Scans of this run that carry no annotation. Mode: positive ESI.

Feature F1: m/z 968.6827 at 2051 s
moz 227.176, h 100
moz 594.254, h 15
moz 951.766, h 12

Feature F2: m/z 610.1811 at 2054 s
moz 149.044, h 41
moz 167.055, h 19
moz 221.083, h 47
moz 239.094, h 37
moz 281.050, h 23
moz 285.009, h 100
moz 299.061, h 50
moz 355.069, h 97
moz 400.984, h 20
moz 418.994, h 20

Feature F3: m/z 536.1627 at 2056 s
moz 149.044, h 45
moz 167.055, h 20
moz 221.083, h 9
moz 223.062, h 10
moz 239.094, h 6
moz 281.050, h 50
moz 299.061, h 100
moz 344.975, h 21
moz 359.027, h 16
moz 415.035, h 42

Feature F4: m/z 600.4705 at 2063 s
moz 415.365, h 23
moz 487.556, h 13
moz 502.505, h 21
moz 515.185, h 14
moz 541.480, h 14
moz 542.549, h 8
moz 565.315, h 9
moz 582.590, h 61
moz 583.523, h 100
moz 591.729, h 11

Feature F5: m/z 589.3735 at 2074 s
moz 477.546, h 13
moz 504.237, h 14
moz 515.298, h 8
moz 529.578, h 35
moz 530.594, h 38
moz 531.571, h 30
moz 553.515, h 10
moz 570.627, h 11
moz 571.588, h 100
moz 572.477, h 14

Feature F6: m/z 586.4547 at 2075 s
moz 473.404, h 17
moz 499.468, h 29
moz 501.262, h 32
moz 510.520, h 24
moz 525.639, h 16
moz 526.451, h 17
moz 528.604, h 37
moz 530.260, h 38
moz 568.527, h 100
moz 569.532, h 92

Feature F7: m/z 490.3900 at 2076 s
moz 273.056, h 26
moz 329.249, h 8
moz 391.302, h 7
moz 434.371, h 7
moz 455.324, h 13
moz 472.447, h 16
moz 473.400, h 100

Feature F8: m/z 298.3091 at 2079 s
moz 197.246, h 7
moz 234.189, h 9
moz 238.212, h 17
moz 240.186, h 10
moz 252.297, h 11
moz 256.204, h 10
moz 256.889, h 7
moz 263.330, h 13
moz 280.228, h 100
moz 281.231, h 23

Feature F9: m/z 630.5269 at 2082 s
moz 475.489, h 8
moz 476.464, h 11
moz 518.493, h 100
moz 531.612, h 4

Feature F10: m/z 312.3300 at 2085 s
moz 170.918, h 14
moz 200.226, h 15
moz 227.242, h 12
moz 228.243, h 12
moz 253.311, h 11
moz 270.324, h 13
moz 276.321, h 20
moz 284.335, h 11
moz 294.354, h 100
moz 295.353, h 18

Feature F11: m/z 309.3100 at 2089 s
moz 95.106, h 100
moz 99.108, h 42
moz 109.042, h 92
moz 123.153, h 49
moz 137.169, h 47
moz 179.200, h 38
moz 193.247, h 47
moz 207.261, h 49
moz 253.308, h 39
moz 263.319, h 37

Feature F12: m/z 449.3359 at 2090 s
moz 375.327, h 9
moz 389.393, h 21
moz 391.328, h 6
moz 393.308, h 9
moz 403.413, h 8
moz 407.486, h 6
moz 413.422, h 10
moz 430.727, h 10
moz 431.443, h 100
moz 432.342, h 9

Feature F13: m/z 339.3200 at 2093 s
moz 97.136, h 6
moz 109.115, h 6
moz 213.194, h 8
moz 227.235, h 7
moz 255.267, h 9
moz 265.324, h 8
moz 279.179, h 6
moz 283.211, h 23
moz 303.344, h 35
moz 321.349, h 100

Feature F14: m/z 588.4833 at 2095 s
moz 390.900, h 16
moz 413.126, h 17
moz 503.303, h 30
moz 527.937, h 21
moz 529.474, h 16
moz 530.633, h 62
moz 531.826, h 17
moz 570.592, h 100
moz 571.547, h 34
moz 580.133, h 27

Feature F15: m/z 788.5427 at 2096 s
moz 183.997, h 17
moz 603.613, h 100
moz 752.616, h 7
moz 754.623, h 21
moz 770.642, h 62
moz 771.688, h 5

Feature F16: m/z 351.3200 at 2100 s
moz 165.052, h 10
moz 207.163, h 9
moz 249.216, h 11
moz 253.211, h 9
moz 267.184, h 18
moz 295.261, h 10
moz 305.317, h 14
moz 315.304, h 12
moz 321.303, h 34
moz 333.335, h 100

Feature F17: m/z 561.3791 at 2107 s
moz 441.505, h 22
moz 477.419, h 11
moz 501.541, h 33
moz 503.494, h 26
moz 504.472, h 10
moz 505.362, h 14
moz 525.616, h 16
moz 542.543, h 27
moz 543.520, h 100
moz 544.499, h 19

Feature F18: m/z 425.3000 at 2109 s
moz 99.095, h 17
moz 140.110, h 11
moz 155.157, h 8
moz 313.188, h 13
moz 341.354, h 22
moz 351.356, h 9
moz 369.288, h 100
moz 406.474, h 27
moz 407.418, h 52
moz 408.343, h 8

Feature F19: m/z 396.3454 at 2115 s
moz 114.064, h 11
moz 142.047, h 100
moz 377.411, h 9
moz 378.395, h 11

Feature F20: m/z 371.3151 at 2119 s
moz 111.037, h 5
moz 129.022, h 31
moz 147.072, h 26
moz 241.124, h 31
moz 259.180, h 100
moz 329.141, h 15
moz 353.374, h 44

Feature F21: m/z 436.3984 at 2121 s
moz 266.251, h 5
moz 322.692, h 5
moz 351.149, h 4
moz 376.378, h 6
moz 378.359, h 29
moz 391.369, h 58
moz 400.375, h 6
moz 418.410, h 100
moz 419.416, h 70

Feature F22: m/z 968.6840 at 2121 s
moz 171.138, h 12
moz 227.200, h 100
moz 283.262, h 12

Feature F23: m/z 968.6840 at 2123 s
moz 227.237, h 100
moz 283.316, h 28
moz 950.870, h 5
moz 951.826, h 12

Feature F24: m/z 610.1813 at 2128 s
moz 149.044, h 40
moz 167.055, h 18
moz 221.083, h 46
moz 239.094, h 35
moz 281.050, h 24
moz 285.009, h 100
moz 299.060, h 48
moz 355.069, h 96
moz 400.983, h 22
moz 418.994, h 22

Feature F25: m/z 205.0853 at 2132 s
moz 103.989, h 7
moz 122.087, h 11
moz 135.112, h 21
moz 144.948, h 6
moz 148.978, h 100
moz 159.103, h 21
moz 162.062, h 9
moz 163.090, h 53
moz 187.178, h 21
moz 188.176, h 21

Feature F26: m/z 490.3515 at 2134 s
moz 151.108, h 10
moz 329.193, h 16
moz 455.409, h 20
moz 471.680, h 5
moz 472.693, h 25
moz 473.418, h 100

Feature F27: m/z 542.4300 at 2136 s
moz 123.117, h 26
moz 124.120, h 15
moz 284.266, h 4
moz 301.292, h 4
moz 340.320, h 27
moz 341.323, h 54
moz 342.326, h 47
moz 368.343, h 3
moz 499.315, h 3
moz 542.430, h 100

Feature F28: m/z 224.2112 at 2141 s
moz 110.103, h 21
moz 124.092, h 84
moz 138.113, h 86
moz 152.125, h 100
moz 153.077, h 12
moz 164.117, h 10
moz 167.207, h 37
moz 181.201, h 10
moz 206.188, h 11
moz 207.198, h 12

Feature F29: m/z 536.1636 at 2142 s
moz 149.044, h 43
moz 167.055, h 19
moz 221.083, h 9
moz 223.063, h 9
moz 281.050, h 46
moz 299.061, h 100
moz 341.017, h 6
moz 344.975, h 20
moz 359.027, h 16
moz 415.035, h 40

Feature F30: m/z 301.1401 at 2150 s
moz 121.118, h 13
moz 161.072, h 14
moz 217.134, h 28
moz 218.073, h 32
moz 219.157, h 61
moz 240.252, h 33
moz 241.278, h 30
moz 259.071, h 18
moz 283.221, h 100
moz 284.299, h 22

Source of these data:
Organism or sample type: Homo sapiens
Instrument: LTQ Orbitrap Velos
Preparation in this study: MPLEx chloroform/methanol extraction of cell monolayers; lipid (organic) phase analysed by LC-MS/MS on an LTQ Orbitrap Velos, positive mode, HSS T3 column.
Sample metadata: time: 24 h; treatment: icMERS-CoV infection; method: lipidomics LC-MS/MS positive mode, HSS T3 column, LTQ Orbitrap Velos; material: primary human airway epithelial cells
Data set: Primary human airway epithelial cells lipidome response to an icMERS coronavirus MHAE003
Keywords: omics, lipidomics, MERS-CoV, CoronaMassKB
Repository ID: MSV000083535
